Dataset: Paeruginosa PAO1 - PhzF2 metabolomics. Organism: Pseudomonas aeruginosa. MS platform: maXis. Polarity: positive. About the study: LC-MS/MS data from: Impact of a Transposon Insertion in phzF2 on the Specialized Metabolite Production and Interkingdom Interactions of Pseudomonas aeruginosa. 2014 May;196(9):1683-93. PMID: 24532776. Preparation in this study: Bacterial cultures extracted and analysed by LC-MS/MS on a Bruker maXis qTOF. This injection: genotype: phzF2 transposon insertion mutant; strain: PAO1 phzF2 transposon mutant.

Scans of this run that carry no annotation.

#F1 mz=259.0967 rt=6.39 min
strong (>30%): 130.0495
medium (5-30%): 84.0467 102.0525 131.0533 132.0560 132.1031 156.9780 158.9998 172.0229 172.9551 178.0600 190.0297
weak (<5%): 97.0652 129.8625

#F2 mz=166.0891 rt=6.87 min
strong (>30%): 103.0546 120.0807
medium (5-30%): 104.0570 107.0487 121.0839
weak (<5%): 91.0549 118.0637

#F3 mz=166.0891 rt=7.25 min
strong (>30%): 103.0549 120.0807
medium (5-30%): 102.0470 104.0580 118.0647 119.0733 121.0841
weak (<5%): 91.0558 93.0693 94.0699 107.0489

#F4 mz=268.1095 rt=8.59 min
strong (>30%): 136.0615
medium (5-30%): 105.0734 110.0699 114.9776 119.0353 121.1059 132.0399 133.9661 135.8761 137.0631 150.9459

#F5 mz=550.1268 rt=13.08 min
strong (>30%): 112.0503
medium (5-30%): 97.0279 98.0313 113.0515 115.0373 129.1018 148.0673 152.0582 185.1548 188.0720 193.0510 227.0644 270.0110 323.0995

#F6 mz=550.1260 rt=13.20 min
strong (>30%): 112.0513
medium (5-30%): 97.0291 110.0699 113.0542 137.0655 166.0514 173.0518 209.0516 244.1296 332.1439 350.0594 396.1882 422.1103 440.1844

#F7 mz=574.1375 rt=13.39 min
strong (>30%): 136.0627
medium (5-30%): 97.0311 113.0331 143.1372 226.1501 227.0699 235.0204 244.1670 268.1060 272.1196 291.1299 326.1236 332.0498 352.0042

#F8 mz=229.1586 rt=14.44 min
strong (>30%): 116.0719
medium (5-30%): 109.0855 113.1093 114.0543 114.9714 117.0810 119.0600 125.0713 132.1017 178.9127 181.0996 182.1015 198.0589 209.0941

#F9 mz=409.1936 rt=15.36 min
strong (>30%): 146.0598 188.0715
medium (5-30%): 120.0803 130.0620 136.0756 144.0839 159.0947 178.0758 189.0771 205.0986 212.0945 212.1337 214.1467 277.1941

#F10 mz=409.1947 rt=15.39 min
strong (>30%): 188.0708
medium (5-30%): 120.0829 144.0798 146.0601 159.0923 166.0826 189.0748 205.0989
weak (<5%): 132.1000 155.1371 183.1199 201.1249 251.1536 271.1195

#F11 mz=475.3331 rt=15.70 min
strong (>30%): 249.1580
medium (5-30%): 127.0388 129.1108 149.0422 197.0526 197.1272 211.1023 213.0656 217.0838 223.0663 250.1614 279.1372 283.1044 342.1042

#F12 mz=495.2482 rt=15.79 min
strong (>30%): 259.1163 260.1186
medium (5-30%): 114.0917 120.0620 136.0767 171.1501 199.1443 200.1458 213.1583 216.1191 241.1577 249.1602 263.1332 417.1850

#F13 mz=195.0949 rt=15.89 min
strong (>30%): 195.0926
medium (5-30%): 94.9785 95.0289 118.0490 124.1090 124.1267 135.0639 151.0501 153.0690 154.0792 168.0791 169.0653 178.0642
weak (<5%): 177.0611

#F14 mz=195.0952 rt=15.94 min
strong (>30%): 195.0929
medium (5-30%): 95.0620 117.0424 118.0535 118.9474 122.0633 124.1136 128.0024 147.0894 151.0953 167.0712 178.0649 179.0705

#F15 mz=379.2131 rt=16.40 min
strong (>30%): 114.0918 120.0799
medium (5-30%): 99.0419 115.0940 118.0821 130.0891 150.0914 156.0620 160.0965 166.0878 182.1172 207.0686 216.1228 259.1716

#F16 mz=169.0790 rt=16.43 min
strong (>30%): 115.0550 169.0765
medium (5-30%): 107.0609 108.0660 116.0565 120.0687 121.0764 122.0853 125.0921 140.0476 141.0557 142.0646
weak (<5%): 106.0703 109.0752

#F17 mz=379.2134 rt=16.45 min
strong (>30%): 114.0915
medium (5-30%): 115.0395 115.0955 118.0859 121.0730 141.0642 149.0707 150.0924 198.1122 213.1622 216.1252 217.1511 259.1615 288.1266

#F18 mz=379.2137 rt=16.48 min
strong (>30%): 114.0919
medium (5-30%): 115.0941 120.0834 127.0392 150.0920 160.0959 180.1015 198.1113 216.1236 217.1232 241.1560 259.1664 283.1612 295.1664

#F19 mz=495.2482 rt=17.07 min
strong (>30%): 259.1159
medium (5-30%): 114.0884 128.1103 143.0898 147.1135 170.0675 185.1309 185.1610 227.1711 245.1195 260.1234 261.1179 284.1028 439.8054

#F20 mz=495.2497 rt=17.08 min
strong (>30%): 259.1153
medium (5-30%): 115.0951 128.1080 136.0803 156.0775 201.1264 211.1979 222.1284 227.1759 252.1139 260.1182 261.1590 265.1651 493.2610

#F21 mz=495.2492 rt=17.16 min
strong (>30%): 259.1164
medium (5-30%): 120.0804 127.0884 129.1025 164.1126 181.0898 187.1466 212.1818 258.1380 260.1215 271.1205 295.1917 300.1350 321.1555

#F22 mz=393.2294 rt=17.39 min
strong (>30%): 128.1076
medium (5-30%): 98.9807 112.0762 114.0925 118.0880 120.0831 129.1090 147.0797 164.1064 185.1580 194.1201 230.1420 273.1800 309.1832

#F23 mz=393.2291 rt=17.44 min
strong (>30%): 128.1066
medium (5-30%): 114.0923 120.0801 129.1098 161.0672 164.1067 174.0692 194.1180 212.1249 216.1240 230.1413 244.1200 248.1472 309.1833

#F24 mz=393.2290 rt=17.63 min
strong (>30%): 114.0914 128.1076 216.1225
medium (5-30%): 115.0935 120.0804 129.1120 132.1012 150.0929 156.0685 174.1122 196.0940 230.1375 231.1416 309.1804

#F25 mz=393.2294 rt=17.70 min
strong (>30%): 114.0917 128.1077
medium (5-30%): 115.0956 129.1123 149.0248 150.0924 174.1171 198.1126 212.1276 216.1246 217.1255 227.1732 273.1841 309.1803

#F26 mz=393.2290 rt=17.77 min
strong (>30%): 114.0918 128.1075
medium (5-30%): 100.1120 115.0926 129.1118 160.0973 164.1060 174.1115 216.1254 227.1749 230.1404 231.1705 255.1721 309.1816

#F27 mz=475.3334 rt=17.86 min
strong (>30%): 475.3268
medium (5-30%): 102.0548 147.0583 211.1002 217.1519 223.0615 228.0864 243.1279 263.1410 309.1410 377.1844 400.0774 402.2040 457.9038

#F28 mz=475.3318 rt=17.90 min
strong (>30%): 475.3270
medium (5-30%): 101.0847 110.0721 127.0884 149.0467 169.1094 174.1366 183.1504 204.1096 207.0690 223.0648 252.1574 283.1819 360.1914

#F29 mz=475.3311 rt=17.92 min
strong (>30%): 475.3260
medium (5-30%): 183.1529 187.1000 212.1409 221.0816 224.0766 229.1561 263.1394 268.0818 270.1779 275.1389 341.1586 360.1972 394.1289

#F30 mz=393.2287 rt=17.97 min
strong (>30%): 114.0918 216.1229
medium (5-30%): 115.0938 120.0796 126.0546 127.0389 150.0952 168.1383 174.1073 234.1290 273.1850 295.1740 309.1831 313.0713
